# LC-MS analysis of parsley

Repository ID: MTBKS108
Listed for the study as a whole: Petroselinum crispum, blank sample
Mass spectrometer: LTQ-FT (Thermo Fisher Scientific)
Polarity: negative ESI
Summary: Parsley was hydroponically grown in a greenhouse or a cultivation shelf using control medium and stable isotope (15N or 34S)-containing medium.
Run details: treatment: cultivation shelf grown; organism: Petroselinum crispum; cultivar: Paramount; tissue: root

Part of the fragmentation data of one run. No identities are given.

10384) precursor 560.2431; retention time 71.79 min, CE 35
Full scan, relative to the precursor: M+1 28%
strong (>30%): 254.192 305.222 347.021 394.177 397.147 482.468 514.329 516.238 526.326 542.277
medium (5-30%): 170.985 210.187 236.103 268.259 271.309 272.177 297.203 312.365 328.323 340.206 352.240 353.340 390.209 400.264 420.483 426.187 428.501 438.423 442.351 464.285 472.279 485.273 508.578 524.262 525.544 528.702

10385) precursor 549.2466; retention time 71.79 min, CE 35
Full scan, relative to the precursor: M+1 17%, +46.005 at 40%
strong (>30%): 293.210 306.160 307.137 453.262 503.208 505.203 513.520
medium (5-30%): 167.064 210.128 253.147 254.283 255.190 288.318 289.240 289.902 321.188 330.097 345.265 371.427 374.888 391.817 440.310 445.206 457.273 471.208 477.056 478.051 482.669 486.580 487.396 515.306 519.382 521.320 526.153 530.116 531.312

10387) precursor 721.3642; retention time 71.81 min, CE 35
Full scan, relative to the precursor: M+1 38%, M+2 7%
strong (>30%): 675.238
medium (5-30%): 255.272 397.201
weak (<5%): 391.292 433.349 465.385 538.865 598.293 601.265 652.509 660.530 661.268 703.435

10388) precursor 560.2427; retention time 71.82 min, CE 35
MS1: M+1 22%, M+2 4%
strong (>30%): 254.077 272.179 397.296 514.214 516.385 526.375 542.349
medium (5-30%): 167.121 210.176 230.966 278.034 284.340 287.331 298.277 342.304 348.257 362.219 363.416 379.247 387.144 390.335 394.202 398.422 399.263 400.399 401.379 414.232 431.342 432.280 438.650 442.485 451.350 482.589 491.963 508.493 540.244

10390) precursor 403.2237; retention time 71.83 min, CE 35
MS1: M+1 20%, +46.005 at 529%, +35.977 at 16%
strong (>30%): 359.251
medium (5-30%): 274.228 276.285 339.358 357.286
weak (<5%): 153.136 205.223 257.260 385.322

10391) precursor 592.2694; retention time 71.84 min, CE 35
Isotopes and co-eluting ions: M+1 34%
strong (>30%): 298.217 332.155 350.280
medium (5-30%): 190.985 236.179 264.186 280.267 340.242 384.110 385.404 426.028 435.790 468.259 482.130 512.415 514.452 528.521 530.354 546.292 556.365 558.432 564.137 573.469 574.374
weak (<5%): 223.102 250.301 333.238 369.396 374.361 454.342 476.878 498.426 504.513 525.858 547.391 575.349

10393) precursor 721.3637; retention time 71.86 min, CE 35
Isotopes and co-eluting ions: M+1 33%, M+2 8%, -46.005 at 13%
strong (>30%): 675.324
medium (5-30%): 397.056 703.616
weak (<5%): 235.180 300.019 321.120 329.370 343.268 415.242 448.535 462.397 463.298 465.150 493.577 515.410 587.538 592.280 653.304 665.798 677.438 685.392 689.234 700.560

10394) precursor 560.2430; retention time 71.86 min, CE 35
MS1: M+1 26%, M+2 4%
strong (>30%): 254.116 272.187 397.335 526.453 542.189
medium (5-30%): 209.974 287.323 288.141 305.260 306.056 352.118 356.100 360.108 370.120 371.439 390.289 394.227 395.442 442.367 482.277 497.900 499.253 508.354 514.263 514.881 516.506 524.069 542.830
weak (<5%): 192.235 221.149 315.388 376.127 417.670 434.175 464.402 472.272

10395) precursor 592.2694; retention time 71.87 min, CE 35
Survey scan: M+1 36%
strong (>30%): 298.200 332.050 350.131
medium (5-30%): 223.215 280.122 311.011 333.305 335.132 426.003 439.387 445.464 465.783 474.254 476.371 486.684 496.425 514.380 528.314 540.298 546.060 549.304 558.408 574.379
weak (<5%): 244.050 254.199 270.139 328.033 385.299 410.319 442.008 470.553 481.864 530.167 531.527 548.232 564.418

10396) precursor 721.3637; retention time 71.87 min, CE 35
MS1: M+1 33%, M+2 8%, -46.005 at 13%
strong (>30%): 255.115 675.330 676.297
medium (5-30%): 256.250 391.235 397.203 398.379 415.310 465.517 483.551 503.328 593.204 616.498 704.397
weak (<5%): 329.311 330.216 392.376 395.039 462.084 466.403 493.459 511.372 513.906 553.369 560.543 566.469 646.237 647.325 656.745 659.421 664.387 678.013 678.730 684.441 701.086 705.349

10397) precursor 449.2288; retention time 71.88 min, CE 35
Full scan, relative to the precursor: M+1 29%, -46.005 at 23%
strong (>30%): 241.087 242.148 406.344 418.317
medium (5-30%): 225.089 226.092 227.175 240.002 374.387 387.184 388.309 405.367 414.384 417.317 432.122
weak (<5%): 165.027 196.943 221.274 246.219 251.311 252.247 263.158 281.089 294.154 296.008 304.220 313.721 322.239 330.226 332.126 334.144 355.419 376.255 392.258 404.082 441.087

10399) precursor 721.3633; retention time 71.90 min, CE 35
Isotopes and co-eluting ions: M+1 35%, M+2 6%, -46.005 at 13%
strong (>30%): 255.303 675.289
medium (5-30%): 391.346 397.282 460.366 699.514 703.069
weak (<5%): 208.895 209.767 249.264 358.440 403.180 415.196 417.154 419.386 427.031 429.185 433.165 437.203 444.764 484.585 485.752 489.141 500.531 521.043 523.542 545.374 558.334 565.369 630.385 659.349 661.763 677.351 682.948 693.993

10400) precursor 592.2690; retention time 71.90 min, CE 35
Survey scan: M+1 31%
strong (>30%): 280.141 298.269 332.150 350.237 548.188 574.219
medium (5-30%): 254.092 257.153 299.189 314.221 316.360 322.206 333.993 343.293 386.251 392.465 474.274 506.172 513.819 520.980 540.353 557.033 558.057 563.351 564.325
weak (<5%): 269.005 290.108 305.705 336.253 360.212 420.238 432.090 449.067 496.396 546.207 558.659

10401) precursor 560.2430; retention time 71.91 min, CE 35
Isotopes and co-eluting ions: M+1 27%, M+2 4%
strong (>30%): 243.297 254.127 255.177 398.249 517.307 527.360 542.934 544.363
medium (5-30%): 171.205 179.111 225.021 231.169 236.082 240.977 272.221 273.271 287.196 324.345 345.356 353.024 379.177 388.374 394.145 421.514 432.194 440.400 443.341 445.432 464.344 472.415 474.967 493.022 499.220 500.219 509.603 523.239

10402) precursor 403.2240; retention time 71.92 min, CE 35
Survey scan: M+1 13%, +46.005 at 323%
strong (>30%): 359.365
medium (5-30%): 276.210 339.254 357.004
weak (<5%): 153.046 205.162 247.291 274.200 341.374 357.697 385.324

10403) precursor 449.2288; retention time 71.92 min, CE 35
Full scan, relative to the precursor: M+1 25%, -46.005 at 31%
strong (>30%): 241.076 242.131 406.301 418.305
medium (5-30%): 226.088 227.025 239.912 374.356 387.307 388.306 405.246 414.354 417.373 432.302
weak (<5%): 165.045 166.101 182.203 195.085 225.171 251.267 253.243 281.279 288.216 304.137 304.998 321.887 334.253 356.153 371.003 372.319 389.125 390.347 404.336 412.170 413.486 422.215

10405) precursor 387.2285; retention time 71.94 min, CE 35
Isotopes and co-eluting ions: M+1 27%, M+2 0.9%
strong (>30%): 258.211 259.230 343.269 344.373
medium (5-30%): 153.145 179.144 189.124 190.230 192.210 222.115 241.275 242.283 257.276 260.258 261.271 272.284 273.268 301.302 326.328 327.283 341.934 370.366 371.396
weak (<5%): 154.144 167.116 168.112 204.157 210.161 210.969 215.026 216.096 221.127 233.125 299.680 328.267 372.427

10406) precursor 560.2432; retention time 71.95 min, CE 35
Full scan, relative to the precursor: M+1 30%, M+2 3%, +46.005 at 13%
strong (>30%): 254.133 271.968 483.430 517.527 527.487 543.401
medium (5-30%): 236.270 271.146 273.039 288.160 305.915 329.149 341.308 354.316 360.150 363.323 371.122 395.197 397.184 398.387 415.452 419.307 422.431 435.726 445.362 453.357 461.462 471.760 486.205 498.126 499.408 509.045 515.125 523.290 539.480 546.303

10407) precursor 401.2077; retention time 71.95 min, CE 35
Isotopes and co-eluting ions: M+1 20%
strong (>30%): 357.354
weak (<5%): 165.005 189.142 192.098 193.087 203.120 229.151 232.150 234.205 245.182 254.218 255.133 272.297 274.183 314.336 318.226 339.386 355.168 383.321

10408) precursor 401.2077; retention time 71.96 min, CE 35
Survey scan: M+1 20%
strong (>30%): 359.336
medium (5-30%): 276.189 339.321 357.240 358.697
weak (<5%): 205.071 231.238 257.173 274.303 384.798

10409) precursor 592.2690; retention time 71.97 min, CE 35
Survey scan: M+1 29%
strong (>30%): 498.260 516.291 518.261 550.340 576.261
medium (5-30%): 254.175 272.266 484.403 542.364 544.229 560.375
weak (<5%): 210.153 226.076 299.153 332.199 335.205 350.199 352.013 379.401 386.166 403.257 416.327 419.352 440.742 463.207 465.214 466.439 520.163 531.358 533.114 538.372 546.418 548.298 558.101 562.229 563.396

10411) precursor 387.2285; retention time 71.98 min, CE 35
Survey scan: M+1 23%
strong (>30%): 258.198 259.189 343.297 344.338
medium (5-30%): 189.099 190.149 222.043 231.244 241.215 257.306 260.200 261.258 272.263 273.205 300.367 301.311 326.322 327.394 342.245 370.299 371.427
weak (<5%): 119.931 152.934 165.945 167.121 179.102 192.117 193.134 210.144 215.069 216.257 242.215 284.210 285.301 325.316 369.281

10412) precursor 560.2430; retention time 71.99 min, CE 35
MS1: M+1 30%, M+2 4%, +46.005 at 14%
strong (>30%): 254.189 395.279 397.289 398.393 417.226 515.503 517.326 527.398 543.088
medium (5-30%): 181.868 255.205 269.916 272.059 298.149 313.195 319.211 340.370 347.653 357.279 362.210 363.286 365.262 380.122 381.068 396.337 418.217 420.802 428.184 440.171 444.892 465.245 483.512 498.134 505.580 525.476 557.203

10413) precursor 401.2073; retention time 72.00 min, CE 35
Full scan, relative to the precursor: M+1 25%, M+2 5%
strong (>30%): 357.293
weak (<5%): 165.127 193.100 203.207 229.231 234.258 255.156 271.268 272.249 274.167 286.291 314.265 339.380 355.321 383.391

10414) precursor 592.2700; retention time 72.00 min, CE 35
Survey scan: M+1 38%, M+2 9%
strong (>30%): 518.376 550.317 576.325
medium (5-30%): 272.119 332.244 350.064 450.496 454.452 466.228 484.438 498.307 516.429 542.317 556.998
weak (<5%): 254.219 297.863 333.267 382.309 397.389 423.897 432.352 459.105 468.368 472.299 473.038 474.222 502.252 519.246 531.662 533.130 544.258 547.754 555.298 562.279 567.451 576.927

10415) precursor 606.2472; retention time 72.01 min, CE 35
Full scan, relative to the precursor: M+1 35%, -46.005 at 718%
strong (>30%): 528.413 562.406 588.350
medium (5-30%): 269.178 270.208 402.385 427.411 473.323 474.103 510.287 544.417 546.159 563.920 564.628
weak (<5%): 288.227 323.154 346.282 384.415 397.313 409.680 441.371 444.446 453.467 466.357 484.522 492.592 527.269 554.268 560.255 572.630

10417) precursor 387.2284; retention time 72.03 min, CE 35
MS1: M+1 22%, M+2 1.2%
strong (>30%): 258.167 259.215 343.308 344.388
medium (5-30%): 189.132 190.148 222.044 241.136 260.271 261.273 300.289 326.405 370.374
weak (<5%): 153.065 163.150 167.017 178.120 179.121 192.092 193.100 204.141 205.195 210.124 216.164 232.140 242.282 243.206 273.242 325.373 327.380 341.366 342.311 369.353 372.333

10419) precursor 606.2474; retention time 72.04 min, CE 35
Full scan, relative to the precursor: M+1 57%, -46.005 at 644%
strong (>30%): 528.363 562.339 588.319
medium (5-30%): 269.074 270.079 402.317 510.462 546.138 563.813 564.462
weak (<5%): 210.183 268.044 346.372 401.331 414.250 427.391 441.305 448.372 453.200 473.227 474.195 477.402 484.476 492.277 532.729 542.396 544.344 560.099

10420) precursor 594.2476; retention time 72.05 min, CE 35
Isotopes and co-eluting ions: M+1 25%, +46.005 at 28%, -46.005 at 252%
strong (>30%): 484.262 518.116 550.291 576.231
medium (5-30%): 272.218 299.341 352.062 440.506 498.200 510.338 516.211 532.275 542.556 544.340 549.607 560.319 562.505 575.625
weak (<5%): 179.000 257.285 295.253 375.277 382.204 390.379 422.403 442.285 450.474 469.015 472.686 496.271 500.213 507.167 531.480 558.497 564.420 574.766

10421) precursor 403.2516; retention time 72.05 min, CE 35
strong (>30%): 359.272
medium (5-30%): 276.294 339.237 357.327 385.346
weak (<5%): 205.155 261.170 274.330 289.054 341.378 342.289 356.702
